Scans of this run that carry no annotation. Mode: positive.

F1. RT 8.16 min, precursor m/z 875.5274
1. 875.529 | 100
2. 309.278 | 54
3. 575.502 | 10
4. 310.278 | 8
5. 133.086 | 8
6. 873.530 | 8
7. 872.523 | 6
8. 831.496 | 5
9. 809.482 | 5
10. 525.287 | 4
11. 873.012 | 4
12. 832.005 | 4
13. 481.261 | 4
14. 809.990 | 3
15. 311.283 | 3
16. 89.057 | 3
17. 184.071 | 3
18. 393.214 | 3
19. 437.235 | 3
20. 87.043 | 3

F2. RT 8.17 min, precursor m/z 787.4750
1. 787.475 | 100
2. 309.278 | 55
3. 184.071 | 25
4. 310.282 | 14
5. 133.083 | 9
6. 784.476 | 7
7. 784.980 | 7
8. 785.483 | 6
9. 185.074 | 4
10. 481.262 | 4
11. 287.153 | 3
12. 87.045 | 3

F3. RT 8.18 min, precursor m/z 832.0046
1. 832.002 | 100
2. 309.278 | 60
3. 310.279 | 13
4. 133.085 | 9
5. 177.109 | 6
6. 829.002 | 6
7. 573.487 | 5
8. 184.071 | 5
9. 829.498 | 4
10. 765.460 | 3
11. 574.489 | 3
12. 828.499 | 3
13. 287.149 | 3
14. 437.236 | 2

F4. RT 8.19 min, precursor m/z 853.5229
1. 853.514 | 100
2. 309.277 | 36
3. 310.280 | 11
4. 851.008 | 9
5. 133.087 | 5
6. 89.058 | 5
7. 593.514 | 4
8. 184.071 | 3
9. 850.518 | 3
10. 177.112 | 3

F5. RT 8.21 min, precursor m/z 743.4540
1. 743.449 | 100
2. 309.277 | 46
3. 599.505 | 39
4. 310.281 | 21
5. 600.505 | 17
6. 133.085 | 17
7. 601.523 | 8
8. 740.948 | 7
9. 740.436 | 6
10. 741.444 | 6
11. 89.058 | 5

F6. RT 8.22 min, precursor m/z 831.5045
1. 831.500 | 100
2. 309.276 | 26
3. 310.277 | 10
4. 828.990 | 7
5. 573.481 | 7
6. 184.067 | 6
7. 829.493 | 5
8. 177.112 | 5
9. 765.974 | 4
10. 133.084 | 3
11. 828.493 | 3

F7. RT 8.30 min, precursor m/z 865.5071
1. 865.511 | 100
2. 643.526 | 18
3. 609.273 | 8
4. 184.074 | 8
5. 583.249 | 7
6. 339.291 | 6
7. 603.530 | 4
8. 191.926 | 4

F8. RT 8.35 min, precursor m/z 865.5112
1. 865.511 | 100
2. 643.526 | 32
3. 339.285 | 12
4. 184.073 | 10
5. 644.525 | 9
6. 609.271 | 7
7. 603.532 | 6
8. 583.257 | 4
9. 379.288 | 4
10. 307.260 | 3

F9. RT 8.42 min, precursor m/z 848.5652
1. 339.288 | 100
2. 603.536 | 39
3. 340.292 | 32
4. 565.305 | 31
5. 265.251 | 17
6. 621.545 | 15
7. 604.537 | 15
8. 618.517 | 12
9. 619.518 | 10
10. 566.309 | 9
11. 529.492 | 6
12. 190.997 | 6
13. 135.115 | 5
14. 247.240 | 5
15. 622.546 | 5
16. 845.523 | 5
17. 617.507 | 5
18. 184.070 | 4
19. 121.100 | 4
20. 266.254 | 4
21. 491.265 | 4
22. 846.532 | 4

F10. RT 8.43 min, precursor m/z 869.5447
1. 643.528 | 100
2. 644.528 | 43
3. 869.544 | 41
4. 866.514 | 28
5. 379.281 | 17
6. 867.520 | 14
7. 605.301 | 13
8. 184.071 | 11
9. 865.514 | 11
10. 645.534 | 11
11. 339.288 | 8
12. 604.540 | 5
13. 643.596 | 4

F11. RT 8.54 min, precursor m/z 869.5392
1. 643.529 | 100
2. 644.530 | 50
3. 869.544 | 29
4. 379.281 | 23
5. 866.512 | 15
6. 605.295 | 13
7. 645.529 | 12
8. 867.520 | 9
9. 184.070 | 6
10. 380.281 | 5
11. 865.508 | 4
12. 606.300 | 4

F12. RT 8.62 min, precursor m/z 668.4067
1. 668.407 | 100
2. 309.275 | 13

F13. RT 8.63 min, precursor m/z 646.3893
1. 646.390 | 100
2. 309.277 | 16
3. 133.084 | 3

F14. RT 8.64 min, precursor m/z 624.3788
1. 622.029 | 100
2. 624.376 | 12
3. 540.005 | 11
4. 477.988 | 4
5. 558.014 | 4

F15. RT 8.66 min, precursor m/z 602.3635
1. 602.364 | 100
2. 309.276 | 11
3. 310.282 | 2
4. 89.059 | 1

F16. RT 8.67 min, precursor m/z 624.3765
1. 622.029 | 100
2. 540.006 | 11
3. 477.988 | 4

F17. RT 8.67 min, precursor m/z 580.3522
1. 580.351 | 100
2. 309.278 | 14
3. 310.279 | 2

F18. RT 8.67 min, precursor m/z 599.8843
1. 309.279 | 100
2. 310.279 | 17

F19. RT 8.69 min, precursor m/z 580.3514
1. 580.352 | 100
2. 309.277 | 16
3. 310.282 | 4
4. 89.059 | 2

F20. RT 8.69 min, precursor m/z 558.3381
1. 558.338 | 100
2. 309.277 | 14
3. 310.280 | 4

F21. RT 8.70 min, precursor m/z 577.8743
1. 309.279 | 100
2. 310.283 | 58

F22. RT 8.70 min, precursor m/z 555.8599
1. 309.278 | 100
2. 310.278 | 19

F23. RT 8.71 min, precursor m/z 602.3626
1. 309.278 | 100
2. 310.284 | 30
3. 602.359 | 29

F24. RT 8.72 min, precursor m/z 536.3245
1. 536.324 | 100
2. 309.277 | 14
3. 310.278 | 2

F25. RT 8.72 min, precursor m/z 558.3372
1. 558.340 | 100
2. 309.278 | 39
3. 310.279 | 9

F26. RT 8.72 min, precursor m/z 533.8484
1. 309.280 | 100

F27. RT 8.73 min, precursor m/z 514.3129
1. 514.311 | 100
2. 309.276 | 27

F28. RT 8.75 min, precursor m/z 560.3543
1. 560.353 | 100
2. 309.277 | 10
3. 310.309 | 6
4. 310.279 | 5
5. 282.277 | 5

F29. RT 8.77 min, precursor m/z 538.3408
1. 538.340 | 100
2. 309.277 | 19
3. 536.316 | 4
4. 310.278 | 3
5. 121.096 | 3

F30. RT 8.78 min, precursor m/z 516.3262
1. 516.326 | 100
2. 309.276 | 37
3. 310.280 | 8
4. 513.823 | 4

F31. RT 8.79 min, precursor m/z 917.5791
1. 917.583 | 100
2. 184.070 | 4
3. 309.279 | 4

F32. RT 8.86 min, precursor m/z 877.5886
1. 877.588 | 100
2. 577.518 | 25
3. 283.018 | 6
4. 578.524 | 5
5. 310.282 | 5
6. 184.073 | 4
7. 599.501 | 3
8. 874.561 | 2
9. 575.509 | 2
10. 579.527 | 2
11. 265.250 | 2
12. 188.089 | 2
13. 576.505 | 2
14. 313.275 | 2

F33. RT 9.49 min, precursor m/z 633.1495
1. 633.149 | 100
2. 357.066 | 15
3. 223.061 | 7
4. 355.068 | 7
5. 356.070 | 6
6. 358.066 | 6
7. 225.059 | 5
8. 373.097 | 5
9. 287.002 | 5
10. 285.006 | 5
11. 299.061 | 4
12. 361.024 | 4
13. 301.056 | 4
14. 286.009 | 3
15. 360.034 | 3
16. 224.063 | 3
17. 300.067 | 2
18. 359.027 | 2
19. 227.040 | 2
20. 226.042 | 2
21. 343.016 | 1
22. 283.045 | 1

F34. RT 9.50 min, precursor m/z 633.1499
1. 633.151 | 100
2. 357.066 | 18
3. 356.068 | 10
4. 355.066 | 9
5. 223.062 | 9
6. 301.059 | 8
7. 300.059 | 7
8. 287.007 | 6
9. 285.009 | 6
10. 225.055 | 6
11. 358.067 | 6
12. 299.061 | 5
13. 361.021 | 5
14. 224.064 | 5
15. 167.053 | 4
16. 281.047 | 3
17. 359.028 | 3
18. 227.037 | 3
19. 373.097 | 3
20. 286.010 | 3
21. 266.997 | 2
22. 374.100 | 2

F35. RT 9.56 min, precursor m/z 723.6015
1. 723.601 | 100
2. 184.074 | 2

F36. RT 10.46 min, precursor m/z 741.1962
1. 299.059 | 100
2. 359.025 | 53
3. 300.059 | 32
4. 149.042 | 31
5. 281.048 | 31
6. 239.093 | 25
7. 415.038 | 23
8. 601.516 | 22
9. 360.029 | 22
10. 167.054 | 22
11. 225.041 | 22
12. 355.067 | 19
13. 416.039 | 17
14. 603.534 | 16
15. 341.013 | 15
16. 602.522 | 13
17. 344.976 | 12
18. 429.082 | 12
19. 147.064 | 11
20. 285.009 | 10
21. 221.081 | 10
22. 301.057 | 10

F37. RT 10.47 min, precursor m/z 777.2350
1. 355.069 | 100
2. 184.071 | 97
3. 299.061 | 53
4. 356.070 | 39
5. 359.027 | 37
6. 371.101 | 28
7. 223.063 | 26
8. 357.067 | 22
9. 285.009 | 21
10. 429.086 | 19
11. 281.048 | 17
12. 300.060 | 13
13. 373.094 | 12
14. 225.044 | 12
15. 297.081 | 12
16. 372.100 | 11
17. 341.017 | 9
18. 360.028 | 9
19. 286.004 | 9
20. 149.046 | 9
21. 445.115 | 8
22. 431.086 | 7

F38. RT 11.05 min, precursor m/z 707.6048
1. 707.608 | 100
2. 705.591 | 3

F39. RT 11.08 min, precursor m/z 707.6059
1. 707.609 | 100
2. 705.587 | 11

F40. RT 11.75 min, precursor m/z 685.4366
1. 685.436 | 100
2. 683.422 | 1

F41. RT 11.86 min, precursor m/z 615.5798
1. 615.579 | 100
2. 613.555 | 1

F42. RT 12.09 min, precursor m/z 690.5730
1. 690.577 | 100
2. 411.343 | 40
3. 551.502 | 27
4. 433.329 | 22
5. 573.484 | 14
6. 687.434 | 14
7. 688.459 | 14
8. 117.042 | 14
9. 439.385 | 12

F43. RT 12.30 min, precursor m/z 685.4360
1. 685.435 | 100
2. 383.320 | 5

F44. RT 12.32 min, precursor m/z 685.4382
1. 685.435 | 100
2. 405.303 | 7
3. 433.326 | 6
4. 517.656 | 6
5. 237.106 | 5

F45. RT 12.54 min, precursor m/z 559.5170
1. 559.517 | 100
2. 559.425 | 10
3. 559.383 | 5

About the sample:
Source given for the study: food metagenome
Instrument: maXis
Preparation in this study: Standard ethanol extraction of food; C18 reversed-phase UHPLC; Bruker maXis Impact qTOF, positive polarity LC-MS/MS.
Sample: extract: ethanol; material: Original Beef Jerkey; method: C18 UHPLC, positive mode, maXis Impact
Dataset: GFOP - Food - plate25 complex mixed
Keywords: GFOP, Food, complex
